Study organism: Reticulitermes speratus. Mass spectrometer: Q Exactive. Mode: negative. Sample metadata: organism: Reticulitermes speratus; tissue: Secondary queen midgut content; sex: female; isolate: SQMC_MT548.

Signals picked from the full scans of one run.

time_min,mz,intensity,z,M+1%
9.00,380.900,2.1e4,-,-
9.00,426.908,1.7e4,-,-
9.00,585.818,1.3e4,-,-
9.03,410.884,2.0e4,-,-
9.03,521.774,1.7e4,-,-
9.03,317.848,1.4e4,-,-
9.05,296.947,1.7e4,-,-
9.05,377.867,1.4e4,-,-
9.05,248.900,1.3e4,-,-
9.08,397.853,2.6e4,-,-
9.08,431.878,1.6e4,-,-
9.08,346.924,1.5e4,-,-
9.08,400.857,1.4e4,-,-
9.08,457.834,1.3e4,-,-
9.11,380.865,1.8e4,-,-
9.13,309.879,3.6e4,-,-
9.13,495.843,1.8e4,-,-
9.13,302.942,1.8e4,-,-
9.13,307.890,1.7e4,-,-
9.13,374.846,1.4e4,-,-
9.17,396.909,1.9e4,-,-
9.17,294.954,1.4e4,-,-
9.17,294.914,1.4e4,-,-
9.19,259.022,2.2e4,-,-
9.19,332.921,1.8e4,-,-
9.19,437.847,1.6e4,-,-
9.19,573.788,1.5e4,-,-
9.19,430.921,1.4e4,-,-
9.22,296.997,2.1e4,-,-
9.22,348.891,1.5e4,-,-
9.22,445.831,1.4e4,-,-
9.22,281.003,1.4e4,-,-
9.22,305.917,1.4e4,-,-
9.25,550.797,3.6e4,-,-
9.25,233.946,3.1e4,-,-
9.25,377.843,3.0e4,-,-
9.25,358.819,2.6e4,-,-
9.25,529.801,2.6e4,-,-
9.25,439.814,2.5e4,-,-
9.25,227.894,2.3e4,-,-
